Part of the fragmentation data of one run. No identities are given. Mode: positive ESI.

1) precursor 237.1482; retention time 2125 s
#m/e;RelativeIntensity
54.926;344
56.966;786
59.029;734
68.932;354
81.050;453
82.979;378
93.082;417
95.055;704
105.021;412
107.066;388
108.968;406
119.076;348
121.040;435
137.155;536
140.890;361
163.029;370
219.180;503
220.113;999

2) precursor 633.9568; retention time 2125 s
#m/e;RelativeIntensity
252.292;78
253.270;49
264.277;999
265.226;782
282.271;183
283.329;120
355.755;44
383.744;180
399.693;49
425.819;128
440.717;71
467.869;156
468.857;60
482.905;77
509.941;152
524.974;95
551.974;131
615.687;63

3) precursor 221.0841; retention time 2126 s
#m/e;RelativeIntensity
56.963;50
72.965;156
75.104;82
91.002;166
93.123;88
107.071;43
121.024;44
149.000;999
177.086;80
209.031;66

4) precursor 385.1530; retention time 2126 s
#m/e;RelativeIntensity
73.003;194
91.057;118
148.991;371
169.096;124
220.959;190
223.056;276
225.032;607
226.032;206
226.996;999
228.987;130
239.095;261
240.112;121
241.153;395
297.109;138
299.033;232
301.041;146
358.664;235
359.163;94

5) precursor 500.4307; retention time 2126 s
#m/e;RelativeIntensity
58.920;72
73.991;999
97.053;43
102.077;42
185.051;58
203.030;192
444.055;46

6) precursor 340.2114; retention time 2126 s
#m/e;RelativeIntensity
56.969;787
68.989;558
71.037;411
82.935;639
97.107;930
100.090;862
147.060;501
165.093;661
181.992;404
209.131;466
210.072;892
213.169;612
221.070;461
227.198;999
248.935;506
284.082;577
322.212;415
323.274;459

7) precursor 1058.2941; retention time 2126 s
#m/e;RelativeIntensity
149.031;258
167.036;771
168.942;263
227.169;347
228.250;316
239.141;260
242.099;269
285.926;281
299.082;463
301.003;404
301.885;251
355.124;363
355.893;272
357.101;999
357.891;634
358.982;403
360.916;419
432.023;341

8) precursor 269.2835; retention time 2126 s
#m/e;RelativeIntensity
54.980;284
57.002;164
69.026;112
71.041;78
81.078;64
83.103;94
85.010;47
95.028;59
99.057;999
109.040;43
111.067;64
125.115;67
195.085;68
209.088;51
213.079;79
241.074;42

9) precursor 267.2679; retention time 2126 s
#m/e;RelativeIntensity
56.970;999
69.043;182
80.893;133
83.032;135
95.119;222
98.952;211
100.980;134
107.081;96
109.054;268
111.144;109
121.163;118
122.992;213
133.154;150
149.055;166
151.033;124
164.953;97
225.015;120
249.047;205

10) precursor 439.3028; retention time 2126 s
#m/e;RelativeIntensity
57.030;69
71.027;56
94.999;43
102.082;72
109.068;41
327.134;832
379.352;171
383.154;999

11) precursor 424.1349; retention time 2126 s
#m/e;RelativeIntensity
56.939;98
85.050;54
89.105;101
98.107;71
99.015;999
102.031;72
133.088;108
142.057;72
149.065;112
163.096;66
239.109;99
284.861;58
354.038;75
355.735;57
357.813;75
367.179;86
382.060;63
406.318;90

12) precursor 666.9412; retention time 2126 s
#m/e;RelativeIntensity
294.881;163
369.359;659
416.758;394
429.041;166
459.008;215
467.319;150
473.683;176
474.046;214
483.010;141
500.859;859
515.796;527
518.695;149
542.869;999
583.011;248
624.804;518
625.234;381
630.734;196
639.463;188

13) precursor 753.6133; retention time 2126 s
#m/e;RelativeIntensity
184.013;999
185.028;299
186.020;108
570.600;96

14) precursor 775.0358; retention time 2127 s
#m/e;RelativeIntensity
184.094;138
314.345;493
315.333;999
355.936;95
383.998;114
425.840;213
440.798;97
466.828;115
467.820;281
482.861;186
509.837;284
510.218;218
513.834;283
541.869;280
577.916;251
590.945;129
604.991;219
715.022;348

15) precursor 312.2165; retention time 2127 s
#m/e;RelativeIntensity
56.994;875
68.992;125
71.074;141
73.029;228
121.046;135
123.006;162
165.046;201
193.148;196
221.104;552
222.054;967
224.942;176
226.014;265
231.202;206
239.122;548
240.043;999
249.165;523
267.238;321
277.197;233

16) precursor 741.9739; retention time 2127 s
#m/e;RelativeIntensity
184.058;181
185.110;122
397.851;101
410.499;114
410.842;347
452.749;569
467.036;87
467.825;317
468.171;210
481.992;126
494.825;609
509.801;999
523.887;202
536.829;973
553.176;108
576.806;259
618.892;983
628.525;107

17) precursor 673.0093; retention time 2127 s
#m/e;RelativeIntensity
214.986;148
352.748;205
380.713;670
395.209;151
422.661;394
422.989;439
434.126;154
437.667;223
464.841;999
479.899;194
485.272;132
487.324;166
496.992;144
506.890;532
521.946;360
548.996;999
549.423;207
581.072;147

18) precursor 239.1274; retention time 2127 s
#m/e;RelativeIntensity
44.908;383
56.948;495
68.951;129
71.058;176
72.987;447
81.010;177
83.071;189
85.111;152
89.116;391
91.061;825
95.072;210
105.021;410
109.073;183
123.081;238
133.003;179
163.125;192
175.082;147
221.110;999

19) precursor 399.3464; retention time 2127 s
#m/e;RelativeIntensity
57.043;598
70.995;369
85.055;342
88.020;593
101.091;255
102.073;236
111.017;549
123.087;381
128.976;253
147.067;238
199.051;275
249.141;770
267.184;780
277.201;772
295.178;349
356.851;999
358.831;400
373.171;231

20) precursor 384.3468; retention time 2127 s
#m/e;RelativeIntensity
56.982;130
58.986;179
69.049;62
71.083;97
83.925;73
94.921;55
97.098;64
101.956;114
117.065;80
165.023;59
202.063;174
214.002;52
321.234;81
327.209;79
327.988;90
334.686;65
356.682;999
357.123;499

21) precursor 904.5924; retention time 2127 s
#m/e;RelativeIntensity
149.019;415
167.017;378
184.130;386
221.091;527
222.076;183
225.076;958
226.072;198
226.975;209
239.051;999
240.051;362
280.947;106
294.973;163
299.036;591
299.974;216
306.092;106
341.367;94
369.023;108
627.545;117

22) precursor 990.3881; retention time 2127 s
#m/e;RelativeIntensity
85.983;300
88.087;829
146.938;286
164.878;228
603.650;311
621.764;210
625.655;300
649.322;238
651.581;211
749.533;999
773.704;260
805.659;270
833.141;243
835.723;231
857.516;252
918.299;194
946.588;248
958.635;263

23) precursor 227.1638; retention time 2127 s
#m/e;RelativeIntensity
54.981;999
72.970;168
83.063;454

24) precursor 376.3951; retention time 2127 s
#m/e;RelativeIntensity
56.978;524
71.088;283
81.078;505
95.066;874
97.054;344
109.024;442
119.011;286
121.015;332
123.158;674
135.109;565
147.033;699
149.061;339
161.030;590
215.076;384
229.134;296
267.121;542
341.302;999
358.374;717

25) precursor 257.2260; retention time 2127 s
#m/e;RelativeIntensity
54.963;248
57.066;999
69.061;433
70.942;301
80.989;312
83.020;284
88.978;242
95.083;458
107.981;322
133.128;234
135.057;204
136.071;216
142.026;321
183.020;312
197.159;210
199.143;247
201.170;427
239.132;364

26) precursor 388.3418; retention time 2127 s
#m/e;RelativeIntensity
57.063;185
71.058;212
73.074;55
101.085;302
111.051;688
128.992;999
133.076;40
147.019;542
151.011;48
225.931;58
227.002;59
228.080;83
241.127;42
282.298;46
285.011;78
298.042;44
299.921;41
355.248;113

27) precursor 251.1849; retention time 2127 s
#m/e;RelativeIntensity
56.957;442
59.015;999
59.924;253
86.895;74
95.057;157
99.014;160
101.030;267
119.927;77
146.900;87
148.883;106
149.188;131
149.855;172
196.095;443
206.141;76
224.130;273
234.079;278
235.150;549
242.165;86

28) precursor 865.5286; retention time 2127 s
#m/e;RelativeIntensity
86.119;81
146.987;255
184.116;207
288.936;85
289.315;76
575.583;234
597.458;679
605.611;58
721.577;599
780.621;999
806.861;62
847.751;51

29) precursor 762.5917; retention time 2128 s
#m/e;RelativeIntensity
184.103;999
185.054;251
186.094;115

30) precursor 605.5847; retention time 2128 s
#m/e;RelativeIntensity
69.068;49
70.966;40
95.074;141
109.042;58
111.082;41
225.236;44
264.309;88
265.299;197
272.343;57
298.936;67
299.304;698
346.333;999
570.582;788

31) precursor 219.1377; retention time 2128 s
#m/e;RelativeIntensity
54.948;165
56.004;93
68.981;60
83.005;128
84.063;97
100.140;999
101.033;145
102.126;76
111.005;344
112.094;428
128.061;68
129.051;131
129.952;99
147.953;93
154.940;199
156.035;598
174.011;294
203.060;66

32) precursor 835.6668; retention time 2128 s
#m/e;RelativeIntensity
86.038;122
146.879;55
184.040;999
185.052;100
651.460;41
652.620;620
776.655;412

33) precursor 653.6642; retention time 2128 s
#m/e;RelativeIntensity
266.152;45
284.295;67
285.345;54
355.439;42
369.387;64
385.780;99
401.790;40
427.686;81
428.065;44
442.906;40
469.934;132
485.047;50
511.943;166
526.854;138
554.025;307
585.934;113
617.718;92
635.734;999

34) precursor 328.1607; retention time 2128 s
#m/e;RelativeIntensity
57.068;58
69.007;42
71.019;57
72.978;66
91.027;128
98.966;194
172.033;50
221.041;824
225.079;396
227.098;71
234.051;89
238.252;77
239.001;999
310.112;50

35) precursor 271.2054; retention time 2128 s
#m/e;RelativeIntensity
54.945;523
57.038;999
69.074;413
71.023;638
81.062;482
83.059;327
95.097;777
96.997;316
109.129;531
123.076;420
135.130;310
142.149;431
147.006;776
161.096;429
173.133;357
211.161;380
229.008;677
253.117;565

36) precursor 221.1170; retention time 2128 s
#m/e;RelativeIntensity
56.969;112
73.033;999
73.990;421
75.017;48
87.019;118
90.997;903
91.958;554
95.029;85
96.089;66
105.991;44
138.049;191
162.098;114
165.884;70
176.108;50
180.132;170
194.189;46
204.088;54
208.060;42

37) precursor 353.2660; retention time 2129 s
#m/e;RelativeIntensity
54.943;482
57.010;999
68.928;261
71.024;363
83.002;864
84.971;454
94.986;368
98.991;721
100.140;294
100.929;319
102.105;260
108.880;276
111.104;729
122.930;288
135.095;375
177.197;323
233.143;390
335.282;518

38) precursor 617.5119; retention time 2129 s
#m/e;RelativeIntensity
123.064;200
339.319;163
356.723;316
357.126;253
357.900;407
372.845;171
384.719;497
386.022;757
401.079;311
426.734;347
427.848;999
469.064;230
469.822;801
485.278;279
487.286;164
493.999;167
511.875;610
553.914;488

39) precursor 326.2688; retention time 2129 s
#m/e;RelativeIntensity
54.927;82
56.971;394
58.971;999
61.916;100
69.049;168
71.081;176
85.058;174
88.064;345
89.063;221
97.038;88
109.009;78
117.098;220
120.985;243
122.997;115
165.163;147
183.110;189
210.180;90
241.951;426

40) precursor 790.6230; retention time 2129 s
#m/e;RelativeIntensity
86.056;41
184.029;999
185.079;237
186.082;106
731.578;57

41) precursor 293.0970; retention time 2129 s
#m/e;RelativeIntensity
54.955;42
57.059;102
58.974;70
68.986;54
83.030;89
95.080;75
101.017;687
121.050;52
123.030;999
135.090;66
149.061;197
163.149;61
197.146;132
233.185;58
237.242;50

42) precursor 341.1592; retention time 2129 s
#m/e;RelativeIntensity
54.975;161
57.053;183
68.966;45
71.091;79
73.026;896
74.989;47
81.036;56
83.087;82
85.081;61
91.116;896
95.111;72
97.031;68
99.042;999
109.063;56
323.128;52
324.979;285

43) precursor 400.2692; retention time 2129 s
#m/e;RelativeIntensity
57.016;999
70.993;428
84.935;301
101.030;530
111.125;584
147.058;303
151.073;235
164.984;424
197.032;268
198.993;526
200.058;232
221.145;577
239.072;310
249.127;732
267.159;967
277.088;941
295.150;349
400.265;839

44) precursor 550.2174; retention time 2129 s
#m/e;RelativeIntensity
221.124;69
223.070;59
224.103;46
225.090;84
226.015;60
227.093;46
238.834;45
239.255;54
240.095;101
241.014;105
242.125;45
356.731;334
372.089;61
384.827;999
426.836;600
468.903;398
497.187;56
510.966;215

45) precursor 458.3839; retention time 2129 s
#m/e;RelativeIntensity
56.951;81
71.072;153
73.970;108
88.033;195
102.126;86
109.067;111
124.976;209
127.082;999
153.069;121
180.986;192
184.964;84
199.140;282
203.096;254
217.024;95
308.253;734
345.042;107
405.357;77
458.379;364

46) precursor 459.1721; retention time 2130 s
#m/e;RelativeIntensity
91.075;277
148.990;350
150.002;193
158.976;768
167.032;369
167.935;209
220.901;145
221.205;234
222.094;387
225.064;635
226.029;496
226.973;228
239.020;314
240.023;179
298.901;235
299.979;591
370.317;151
383.387;999

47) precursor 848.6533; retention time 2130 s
#m/e;RelativeIntensity
108.878;41
184.015;999
225.040;67
238.943;90
239.294;48
240.049;49
301.218;60
597.656;51
665.635;168
780.502;70
789.511;130
848.656;315

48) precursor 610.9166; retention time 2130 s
#m/e;RelativeIntensity
72.915;132
91.045;119
167.173;85
239.002;89
239.949;136
285.919;142
299.001;147
300.034;87
355.093;605
356.179;999
384.773;109
426.652;167
469.002;169
490.020;101
504.881;85
510.907;230
514.718;109
543.067;103

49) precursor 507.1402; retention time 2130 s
#m/e;RelativeIntensity
57.019;48
104.075;179
109.043;47
114.939;55
123.050;999
123.988;232
184.077;44
300.872;47
341.208;66
354.003;169
381.916;550
395.384;46
408.339;80
411.939;111
423.935;134
427.954;59
466.080;152
490.145;91

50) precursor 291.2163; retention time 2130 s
#m/e;RelativeIntensity
56.936;516
58.942;163
71.039;206
95.054;180
97.067;140
104.943;351
109.055;214
121.081;999
122.990;341
137.114;177
151.148;166
175.004;166
179.025;152
197.183;575
203.035;135
213.184;152
231.147;135
273.139;300

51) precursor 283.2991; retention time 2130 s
#m/e;RelativeIntensity
54.973;105
142.133;999

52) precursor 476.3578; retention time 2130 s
#m/e;RelativeIntensity
72.985;145
90.970;89
116.993;60
149.030;484
166.995;442
221.076;815
225.041;829
227.140;57
238.965;999
281.018;149
284.978;52
295.137;820
299.108;900
313.308;110
355.033;147
369.158;735
381.308;264
476.357;101

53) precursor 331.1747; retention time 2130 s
#m/e;RelativeIntensity
57.005;172
70.968;101
72.904;51
83.020;80
86.952;45
91.069;160
91.970;65
95.090;88
98.942;999
108.005;156
120.988;61
149.118;136
177.010;88
227.907;89
229.070;72
257.173;70
271.108;96
313.274;192

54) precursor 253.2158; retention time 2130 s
#m/e;RelativeIntensity
56.943;814
68.967;265
81.051;317
83.047;328
95.034;461
97.110;294
99.056;999
109.111;481
111.096;168
119.007;161
123.111;320
133.040;174
135.050;212
141.042;710
151.016;172
179.017;384
197.126;992
225.137;264

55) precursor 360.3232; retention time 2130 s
#m/e;RelativeIntensity
57.024;271
69.089;180
81.036;217
83.079;209
99.036;638
109.071;214
121.123;287
123.162;154
129.038;999
137.081;172
163.013;263
179.112;322
228.863;169
259.074;146
301.039;153
325.293;312
327.069;154
343.166;387

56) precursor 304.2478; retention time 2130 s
#m/e;RelativeIntensity
55.030;76
69.018;568
71.050;56
80.988;80
88.021;54
99.019;220
111.099;999
113.077;175
117.037;48
198.999;43
201.968;43
215.085;82
286.118;42

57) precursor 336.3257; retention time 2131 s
#m/e;RelativeIntensity
56.946;351
60.000;445
69.034;635
80.944;422
83.093;299
86.052;313
89.068;748
97.079;999
109.115;377
111.092;473
122.902;346
148.951;539
160.966;307
191.207;314
205.198;334
301.349;563
318.329;426
319.308;716

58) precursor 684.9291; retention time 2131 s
#m/e;RelativeIntensity
102.098;169
225.055;287
239.255;418
355.962;243
358.941;611
359.943;505
360.266;211
383.378;999
411.386;779
429.210;351
430.066;735
439.362;246
467.315;255
467.664;280
518.916;310
532.876;191
579.550;612
621.020;185

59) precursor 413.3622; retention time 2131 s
#m/e;RelativeIntensity
56.998;526
70.982;540
85.034;486
87.006;150
95.026;147
101.024;314
101.984;190
110.985;860
123.082;180
128.994;598
147.121;199
171.005;257
188.926;372
203.005;167
209.923;187
301.083;999
357.776;299
395.116;254

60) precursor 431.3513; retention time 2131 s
#m/e;RelativeIntensity
56.969;203
83.120;126
85.027;106
91.050;149
123.130;152
135.067;118
139.128;112
151.008;283
164.981;172
166.904;858
179.112;137
193.158;260
327.174;136
343.108;171
345.237;101
361.018;999
403.485;104
413.294;190

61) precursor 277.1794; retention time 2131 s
#m/e;RelativeIntensity
56.921;999
59.949;430
81.008;380
88.923;200
107.059;270
146.986;316
160.017;229
160.920;201
177.025;435
192.138;240
208.149;224
217.911;199
218.845;298
221.168;397
222.089;945
236.069;688
260.195;211
261.256;419

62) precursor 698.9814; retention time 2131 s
#m/e;RelativeIntensity
72.991;205
166.976;247
221.213;485
222.113;432
225.054;704
225.954;410
227.034;145
239.033;999
240.039;356
294.933;183
295.243;162
296.097;418
298.989;638
299.952;370
313.032;136
369.190;250
370.105;379
634.974;258

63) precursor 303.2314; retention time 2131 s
#m/e;RelativeIntensity
54.994;123
57.039;217
80.976;167
89.076;122
95.112;184
99.065;999
100.110;706
121.008;251
123.053;158
133.087;149
135.105;275
165.084;126
173.188;172
214.090;167
215.098;232
257.068;211
261.081;137
285.098;148

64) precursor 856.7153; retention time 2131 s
#m/e;RelativeIntensity
86.011;93
184.059;999
368.969;40
592.533;52
651.533;56
673.641;394
674.284;45
773.556;69
797.428;99

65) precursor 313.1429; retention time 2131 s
#m/e;RelativeIntensity
54.924;666
56.971;385
69.005;255
71.046;283
81.039;472
81.967;166
91.015;402
92.055;269
93.049;175
94.984;189
111.103;176
121.082;602
139.112;891
148.959;471
185.022;300
203.084;999
225.055;190
226.113;721

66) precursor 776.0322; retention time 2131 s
#m/e;RelativeIntensity
356.827;197
384.789;399
400.750;116
426.898;492
441.799;269
468.894;540
483.865;338
510.944;999
514.810;509
515.888;113
526.876;236
542.930;492
552.986;198
564.925;151
579.017;500
591.968;277
606.002;409
716.100;543

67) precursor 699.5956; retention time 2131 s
#m/e;RelativeIntensity
71.064;345
73.090;215
85.012;209
97.082;200
105.039;999
148.912;195
166.972;153
221.044;346
225.006;355
225.989;206
238.815;163
239.205;248
240.084;183
295.181;185
296.052;165
299.020;176
300.146;141
429.239;280

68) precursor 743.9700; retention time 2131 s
#m/e;RelativeIntensity
384.818;181
399.662;145
400.801;118
412.820;509
427.517;234
427.886;132
441.816;112
454.967;347
468.826;165
469.825;145
496.704;389
497.191;144
510.754;152
511.911;889
525.794;207
538.946;999
578.916;226
620.898;842

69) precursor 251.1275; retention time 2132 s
#m/e;RelativeIntensity
56.918;135
59.021;999
81.072;41
94.983;118
99.027;220
105.009;40
120.103;95
148.938;227
153.062;89
163.052;44
174.955;41
191.166;43
195.120;48
233.080;117

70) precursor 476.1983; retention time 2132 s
#m/e;RelativeIntensity
88.034;211
123.146;261
142.082;999
148.995;288
167.008;197
222.100;150
223.076;281
225.077;200
227.221;178
239.076;287
240.013;217
241.097;407
297.108;181
297.993;210
300.835;213
301.176;157
355.919;182
372.005;524

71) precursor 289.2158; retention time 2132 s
#m/e;RelativeIntensity
54.923;312
56.950;274
69.058;254
81.049;361
83.119;304
85.064;378
94.991;256
98.987;999
121.078;476
123.016;260
135.137;348
149.167;297
173.115;226
215.059;264
229.157;405
233.061;287
243.064;287
271.138;754

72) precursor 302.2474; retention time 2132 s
#m/e;RelativeIntensity
54.990;97
56.939;69
95.096;41
99.029;999
102.047;106
107.069;67
123.095;59
140.987;70
212.982;93
284.198;43

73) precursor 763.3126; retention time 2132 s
#m/e;RelativeIntensity
86.046;63
184.096;999
185.038;315
186.021;132
286.243;259
746.428;62
763.323;45

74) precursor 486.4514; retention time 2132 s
#m/e;RelativeIntensity
57.047;61
59.977;999
70.953;57
102.065;102
127.114;101
170.096;91
173.183;57
286.264;94
311.690;57
325.052;73
357.986;116
358.896;225
359.714;69
360.315;75
374.667;168
402.655;204
433.416;148
468.155;87

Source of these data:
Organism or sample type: Homo sapiens
MS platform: Orbitrap Eclipse
Study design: Lipidomics of NIST SRM 1950 reference plasma was used to test a capillary LC/nanoelectrospray method on an Orbitrap Tribrid instrument. MS/MS acquisition in the Orbitrap analyzer was compared with acquisition in the quadrupole linear ion trap (QLT), each in triplicate.
Method: MS/MS in quadrupole linear ion trap
Material: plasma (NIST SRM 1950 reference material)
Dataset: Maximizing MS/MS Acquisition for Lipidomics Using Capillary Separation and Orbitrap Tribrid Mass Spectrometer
